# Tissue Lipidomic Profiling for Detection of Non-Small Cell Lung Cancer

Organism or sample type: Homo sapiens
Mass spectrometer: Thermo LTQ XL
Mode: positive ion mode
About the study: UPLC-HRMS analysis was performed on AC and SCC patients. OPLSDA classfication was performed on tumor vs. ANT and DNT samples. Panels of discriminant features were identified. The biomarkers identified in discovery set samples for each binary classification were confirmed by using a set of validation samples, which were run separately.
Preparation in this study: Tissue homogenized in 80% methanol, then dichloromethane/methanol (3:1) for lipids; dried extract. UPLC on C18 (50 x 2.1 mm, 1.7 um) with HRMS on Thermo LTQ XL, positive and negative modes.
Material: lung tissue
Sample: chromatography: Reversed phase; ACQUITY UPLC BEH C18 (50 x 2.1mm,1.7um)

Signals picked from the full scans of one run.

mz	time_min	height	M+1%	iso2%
282.1488	1.65	1.4e6	-	-
212.2006	1.65	1.3e6	-	-
107.0696	1.65	1.2e6	-	-
410.4100	1.65	9.9e5	-	-
919.6139	1.65	8.1e5	-	-
985.6184	1.65	7.9e5	-	-
428.4097	1.65	7.6e5	-	-
440.4093	1.65	7.3e5	-	-
398.3622	1.65	7.0e5	-	-
542.3655	1.65	6.7e5	-	-
144.0806	1.65	6.4e5	-	-
576.4023	1.65	5.8e5	-	-
252.2683	1.65	5.6e5	-	-
443.2973	1.65	4.8e5	-	-
369.2976	1.65	4.7e5	-	-
472.4159	1.65	4.3e5	-	-
496.3565	1.67	3.9e6	32	-
370.2769	1.67	2.3e6	19	-
384.3943	1.67	2.0e6	34	-
366.2311	1.67	1.7e6	-	-
691.5281	1.67	1.7e6	-	-
686.5728	1.67	1.4e6	-	-
647.5024	1.67	8.9e5	-	-
413.3235	1.67	8.4e5	-	-
623.4520	1.67	8.1e5	-	-
313.2735	1.67	7.3e5	-	-
282.4044	1.67	7.2e5	-	-
601.4393	1.67	6.6e5	-	-
1031.7397	1.67	6.5e5	-	-
579.4258	1.67	6.4e5	-	-
407.2577	1.67	6.1e5	-	-
1083.6515	1.67	5.7e5	-	-
645.4643	1.67	5.6e5	-	-
142.1225	1.67	5.6e5	-	-
707.5029	1.67	5.1e5	-	-
814.5572	1.67	5.1e5	-	-
229.2274	1.67	4.7e5	-	-
589.5658	1.67	4.5e5	-	-
282.2663	1.69	3.2e6	-	-
704.4849	1.69	7.3e5	-	-
437.3023	1.69	6.4e5	-	-
466.3887	1.69	6.1e5	-	-
163.1479	1.69	5.2e5	-	-
524.3378	1.69	4.5e5	-	-
331.2837	1.69	4.3e5	-	-
228.1956	1.71	3.0e6	17	-
532.4357	1.71	1.6e6	-	-
457.2766	1.71	1.5e6	-	-
408.3080	1.71	9.8e5	-	-
557.4130	1.71	7.8e5	-	-
244.1903	1.71	7.4e5	-	-
562.4827	1.71	6.9e5	-	-
170.1537	1.71	5.9e5	-	-
820.4949	1.71	5.6e5	-	-
535.3992	1.71	5.4e5	-	-
318.2400	1.71	5.0e5	-	-
364.3416	1.71	5.0e5	-	-
136.0617	1.71	4.9e5	-	-
308.2945	1.74	2.2e6	20	-
468.4039	1.74	1.2e6	33	-
398.4352	1.74	9.2e5	-	-
437.1928	1.74	8.3e5	-	-
664.4548	1.74	5.9e5	-	-
297.2616	1.74	5.4e5	-	-
294.2426	1.74	5.1e5	-	-
1008.7391	1.74	4.1e5	-	-
534.3545	1.74	4.0e5	-	-
320.2558	1.74	4.0e5	-	-
296.2945	1.78	2.1e6	-	-
439.3179	1.78	1.7e6	29	-
270.2788	1.78	1.6e6	-	-
732.4799	1.78	1.5e6	50	-
469.3888	1.78	8.5e5	-	-
989.6923	1.78	7.7e5	49	-
340.3935	1.78	6.8e5	-	-
521.4196	1.78	6.6e5	-	-
494.3835	1.78	6.4e5	-	-
529.5302	1.78	5.9e5	-	-
964.7132	1.78	3.9e5	-	-
628.3818	1.78	3.8e5	-	-
847.5515	1.78	3.8e5	-	-
568.4270	1.81	6.4e6	47	10
947.6450	1.81	2.4e6	-	-
551.4244	1.81	1.6e6	39	-
532.3736	1.81	9.5e5	32	-
662.4387	1.81	8.3e5	43	-
536.4071	1.81	8.2e5	31	-
586.3556	1.81	6.0e5	-	-
569.3287	1.81	5.5e5	-	-
538.3864	1.85	4.7e6	31	-
931.6502	1.85	3.0e6	51	29
729.3942	1.85	8.2e5	57	-
758.4962	1.85	6.0e5	41	-
116.5805	1.85	4.7e5	-	-
504.2848	1.85	4.4e5	-	-
694.3265	1.85	3.9e5	-	-
688.3688	1.87	3.5e6	50	19
488.3108	1.87	3.3e6	25	-
554.3448	1.87	1.7e6	-	-
492.3447	1.87	1.1e6	50	-
388.2876	1.87	9.9e5	25	-
567.4188	1.87	7.8e5	-	-
580.3604	1.87	7.3e5	44	-
693.3243	1.87	5.1e5	-	-
920.6859	1.87	4.1e5	-	-
549.4093	1.89	8.1e5	-	-
876.6606	1.89	5.1e5	62	-
584.4271	1.89	4.8e5	-	-
208.0392	1.89	4.6e5	-	-
466.3571	1.89	4.4e5	-	-
334.3101	1.91	2.9e6	26	-
614.1787	1.94	1.6e6	57	38
546.4364	1.94	1.6e6	48	-
562.4223	1.94	1.0e6	40	-
566.4107	1.94	7.2e5	-	-
490.3272	1.94	6.5e5	-	-
788.6107	1.94	6.0e5	-	-
594.4126	1.94	5.0e5	-	-
607.0949	1.94	4.8e5	69	-
602.4627	1.98	3.4e6	41	12
744.5838	1.98	5.5e5	-	-
879.6123	1.98	5.0e5	-	-
577.7440	1.98	4.8e5	86	-
857.6013	1.98	4.2e5	-	-
700.5569	2.01	7.2e5	-	-
835.5851	2.01	6.2e5	81	-
409.3308	2.01	5.4e5	-	-
443.4202	2.01	4.3e5	-	-
328.3207	2.05	6.2e6	21	-
426.4666	2.05	3.1e6	28	-
620.4281	2.05	1.1e6	-	-
429.4047	2.05	9.8e5	32	-
813.5751	2.05	6.0e5	104	-
548.7274	2.05	5.7e5	-	-
830.5527	2.05	5.0e5	44	-
715.5413	2.05	4.3e5	69	-
533.7179	2.05	3.8e5	-	-
371.1009	2.07	1.5e6	31	-
223.0633	2.07	7.8e5	-	-
656.5303	2.07	6.4e5	-	-
172.1331	2.07	5.5e5	-	-
167.0127	2.09	2.5e6	-	-
791.5612	2.09	1.3e6	36	-
812.5424	2.09	7.0e5	-	-
565.5663	2.11	2.7e6	35	-
580.4185	2.11	1.6e6	31	-
818.5533	2.11	1.0e6	51	-
186.0437	2.11	9.2e5	-	-
769.5463	2.11	8.0e5	115	-
125.9863	2.11	7.7e5	-	-
455.3339	2.11	7.7e5	-	-
646.4438	2.11	7.2e5	39	-
612.5034	2.11	5.9e5	-	-
906.5694	2.11	5.6e5	53	-
227.0701	2.11	5.3e5	-	-
518.3601	2.11	3.9e5	-	-
358.2770	2.13	2.8e6	25	-
457.2766	2.13	2.0e6	25	-
747.5336	2.13	1.4e6	71	-
344.2615	2.13	1.1e6	-	-
409.2736	2.13	1.0e6	-	-
284.2782	2.13	6.6e5	-	-
651.5343	2.13	5.3e5	-	-
548.3756	2.13	4.7e5	-	-
422.3027	2.14	1.7e6	-	-
725.5199	2.14	1.6e6	65	-
485.5037	2.14	1.2e6	32	-
524.4067	2.14	7.2e5	-	-
318.2401	2.14	6.2e5	-	-
822.5499	2.14	5.3e5	-	-
526.4468	2.14	5.2e5	-	-
306.2768	2.14	5.1e5	-	-
386.3639	2.14	4.3e5	-	-
325.3211	2.16	4.8e6	21	-
344.3519	2.16	1.7e6	27	-
500.4306	2.16	1.2e6	40	-
574.3837	2.16	9.0e5	30	-
806.5536	2.16	8.6e5	60	-
464.3861	2.16	8.2e5	-	-
339.3729	2.16	7.4e5	-	-
140.0681	2.16	5.3e5	-	-
788.5062	2.16	5.2e5	-	-
138.1025	2.16	4.8e5	-	-
677.5500	2.16	4.4e5	-	-
578.4176	2.20	5.4e6	29	-
476.4094	2.20	2.7e6	31	-
703.5071	2.20	1.4e6	77	-
568.4774	2.20	5.0e5	-	-
541.4437	2.20	4.1e5	-	-
332.2921	2.22	1.7e6	26	-
480.3445	2.22	1.5e6	34	-
737.3295	2.22	1.2e6	-	-
394.2624	2.22	7.5e5	-	-
293.2835	2.23	3.5e6	20	-
721.3555	2.23	3.3e6	53	15
534.4516	2.23	7.9e5	37	-
425.3036	2.23	5.2e5	-	-
150.1025	2.23	4.0e5	-	-
776.5067	2.25	2.4e6	40	13
681.4939	2.25	1.9e6	67	-
